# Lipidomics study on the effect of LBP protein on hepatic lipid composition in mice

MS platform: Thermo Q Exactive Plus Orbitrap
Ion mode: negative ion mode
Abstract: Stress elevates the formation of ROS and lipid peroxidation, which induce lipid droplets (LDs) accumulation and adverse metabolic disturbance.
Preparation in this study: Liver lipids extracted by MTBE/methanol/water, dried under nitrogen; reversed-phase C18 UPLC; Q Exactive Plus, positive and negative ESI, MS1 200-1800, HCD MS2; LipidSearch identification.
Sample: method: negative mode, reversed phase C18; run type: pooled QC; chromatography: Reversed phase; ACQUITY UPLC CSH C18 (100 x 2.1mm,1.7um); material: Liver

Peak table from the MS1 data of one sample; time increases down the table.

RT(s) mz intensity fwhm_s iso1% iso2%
581 582.5108 1.1e6 7 - -
581 842.5932 1.0e6 5 - -
581 844.5905 2.5e5 8 - -
581 838.5597 2.3e5 12 - -
582 725.5314 1.2e6 9 19 -
582 201.4008 1.0e6 6 - -
582 821.5692 3.4e5 7 - -
582 701.5136 2.6e5 5 - -
582 201.6514 2.5e5 7 - -
584 713.5124 3.8e5 8 - -
584 747.5673 1.9e5 34 - -
587 855.6922 1.1e6 9 - -
587 795.5730 1.0e6 6 - -
587 213.9053 9.5e5 8 - -
587 844.5647 3.8e5 10 - -
589 301.2265 9.2e5 16 - -
590 301.2191 9.8e5 13 - -
590 1626.1483 5.4e5 6 123 -
590 827.6297 4.4e5 9 - -
591 790.1291 8.1e5 8 - -
591 327.2329 4.4e5 53 - -
593 835.5328 4.4e5 7 - -
593 696.4866 4.2e5 5 - -
595 812.5414 3.3e5 16 - -
595 838.5597 2.9e5 13 - -
596 862.5971 1.2e6 6 - -
596 838.5973 5.4e5 4 - -
596 255.2328 1.9e5 11 - -
598 904.5937 5.1e5 9 47 -
598 1590.1666 4.9e5 7 105 -
599 207.9050 1.2e6 8 - -
599 820.5600 6.4e5 9 59 63
599 796.5780 3.7e5 5 - -
599 208.4008 1.9e5 5 - -
601 858.6169 6.7e5 9 - -
601 1643.1977 4.6e5 12 - -
601 1685.1770 3.2e5 7 - -
601 832.0231 3.0e5 8 - -
601 269.2119 2.2e5 13 - -
601 249.9781 1.5e5 9 - -
602 727.5268 2.4e5 11 - -
603 1502.1158 1.2e6 5 103 -
603 801.5671 9.3e5 7 - -
603 754.5391 5.9e5 5 51 -
603 853.6454 5.7e5 8 - -
603 851.5634 3.9e5 15 - -
603 233.1544 2.5e5 15 - -
606 1484.0700 1.3e6 7 115 -
606 293.1757 3.5e5 16 - -
609 864.6166 6.2e5 12 - -
609 383.5214 4.8e5 6 - -
609 1557.0674 4.3e5 11 141 -
610 767.1499 5.6e5 11 - -
610 383.7725 4.5e5 5 - -
612 762.5681 1.0e6 8 - -
612 836.5340 7.7e5 13 - -
612 265.1477 6.5e5 5 - -
612 303.2328 3.2e5 116 - -
614 453.3947 1.0e6 7 - -
614 1602.1429 8.7e5 4 - -
614 788.5471 4.8e5 41 - -
614 840.6099 4.3e5 12 - -
615 879.5992 5.6e5 7 - -
616 1578.1473 1.3e6 7 98 50
616 924.5977 8.3e5 4 - -
616 214.1520 4.4e5 6 - -
616 788.5812 4.1e5 9 - -
618 838.5958 1.1e6 6 55 -
618 1282.0653 3.1e5 7 - -
618 255.2328 2.4e5 588 - -
619 1555.1500 8.0e5 9 - -
619 743.4796 6.9e5 8 - -
621 743.6215 1.1e6 7 - -
621 743.6057 1.0e6 5 - -
621 1494.0901 8.6e5 5 66 -
621 800.5585 7.1e5 7 38 -
621 742.1722 5.7e5 8 - -
621 1509.0698 3.9e5 5 - -
621 1566.1486 3.5e5 7 - -
621 1528.1293 2.8e5 12 81 -
621 872.4990 2.7e5 7 - -
621 842.5340 2.5e5 12 - -
621 1183.7196 2.2e5 15 - -
621 1526.1115 1.8e5 12 - -
622 842.4644 9.5e5 11 55 -
622 1548.1011 3.7e5 5 - -
622 900.5929 1.8e5 16 - -
623 841.6470 6.3e5 7 - -
624 724.5283 1.3e6 7 45 18
624 756.5557 4.9e5 11 56 -
624 660.5583 3.9e5 5 - -
624 912.5972 3.8e5 13 52 -
624 509.4570 2.2e5 5 - -
626 705.5128 1.0e6 8 42 -
626 675.4766 7.7e5 7 - -
626 739.4252 5.5e5 5 - -
626 827.5645 4.8e5 31 - -
626 535.4734 4.3e5 4 - -
626 885.5497 4.2e5 21 - -
626 685.5046 4.0e5 7 60 -
